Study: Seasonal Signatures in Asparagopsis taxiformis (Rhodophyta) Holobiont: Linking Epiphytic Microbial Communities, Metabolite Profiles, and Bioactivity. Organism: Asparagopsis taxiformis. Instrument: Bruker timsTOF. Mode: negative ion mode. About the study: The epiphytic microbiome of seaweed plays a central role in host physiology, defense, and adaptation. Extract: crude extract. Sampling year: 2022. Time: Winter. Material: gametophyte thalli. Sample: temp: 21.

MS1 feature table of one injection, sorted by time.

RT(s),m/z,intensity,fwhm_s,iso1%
16,388.8362,1.2e3,10,-
20,262.9073,1.3e3,5,-
27,252.7375,3.5e3,15,-
29,225.9154,4.8e3,7,-
29,216.7915,4.8e3,9,-
29,179.9558,4.4e3,7,-
29,145.0621,4.3e3,11,-
29,344.8318,4.3e3,11,-
29,191.0199,4.3e3,11,-
29,347.0065,4.1e3,9,-
30,298.9595,4.8e3,7,-
30,348.7764,4.5e3,7,-
30,296.9611,4.4e3,7,-
30,344.7413,4.2e3,7,-
30,236.9354,3.7e3,9,-
30,192.9911,3.5e3,11,-
30,414.9469,3.3e3,9,-
30,346.0130,3.3e3,9,-
30,172.0616,3.0e3,7,-
30,520.9931,2.9e3,9,-
30,166.0178,2.8e3,9,-
32,302.9341,4.7e3,11,-
32,204.0006,4.4e3,11,-
32,358.8444,4.3e3,9,-
32,142.9170,3.9e3,15,-
32,110.9411,3.6e3,7,-
32,224.9255,3.5e3,13,-
32,393.0427,2.9e3,11,-
32,507.0439,2.8e3,11,-
32,342.8949,2.5e3,9,-
34,299.0064,4.7e3,7,-
34,241.0186,4.6e3,9,-
34,340.8973,4.3e3,11,-
34,178.9203,4.3e3,7,-
34,269.0136,4.1e3,13,-
34,384.8452,4.0e3,7,-
34,320.9324,3.8e3,7,-
34,320.9913,3.8e3,6,-
34,323.0236,3.7e3,13,-
34,425.0406,3.7e3,7,-
34,321.0689,2.9e3,7,-
36,402.8210,3.9e3,11,-
36,115.0252,3.3e3,12,-
36,330.0237,2.5e3,9,-
36,145.0176,2.1e3,12,-
38,318.9326,4.7e3,7,-
38,317.0048,4.2e3,12,-
38,287.0116,3.3e3,9,-
38,447.7732,3.2e3,12,-
38,444.7745,3.0e3,10,-
38,144.9996,3.0e3,9,-
38,398.8262,2.9e3,12,-
38,247.9792,2.8e3,7,-
38,236.9928,2.7e3,13,-
38,361.0143,2.6e3,9,-
38,331.0202,2.4e3,7,-
38,464.7695,2.4e3,12,-
38,220.9964,2.3e3,18,-
38,261.9606,1.9e3,9,-
38,374.9925,1.8e3,9,-
38,172.9944,1.8e3,7,-
40,302.0288,3.5e3,10,-
40,342.6759,3.1e3,13,-
40,446.7714,2.8e3,12,-
40,117.0044,2.5e3,10,-
40,344.6745,2.2e3,12,-
40,468.7656,2.0e3,10,-
41,346.9276,2.9e3,15,-
41,132.9827,2.4e3,32,-
41,445.7748,2.1e3,9,-
41,160.9771,1.6e3,8,-
41,340.6783,1.4e3,10,-
43,292.7736,1.7e3,15,-
44,111.9303,4.4e3,20,-
44,213.8516,1.6e3,11,-
44,217.8468,1.6e3,9,-
46,215.8491,3.8e3,14,-
46,140.9518,3.7e3,16,-
46,299.8757,2.3e3,37,-
47,390.6622,4.5e3,19,40
47,261.8378,3.4e3,13,-
47,388.6634,3.3e3,16,-
47,263.8354,2.8e3,14,-
47,142.9488,2.3e3,18,-
47,393.6598,1.9e3,11,-
47,173.9444,1.8e3,13,-
49,309.8235,3.6e3,19,-
49,128.9332,1.5e3,8,-
49,124.9565,1.3e3,11,-
50,254.8178,3.7e3,29,-
53,271.8441,3.9e3,26,-
53,213.8995,1.8e3,15,-
53,435.6525,1.6e3,28,-
54,164.9085,1.1e3,8,-
74,112.9858,1.5e3,46,-
79,128.8933,3.9e3,144,-
79,172.8832,2.0e3,115,-
83,337.7399,2.3e3,59,-
84,159.9210,2.2e3,40,-
88,563.5539,3.8e3,58,-
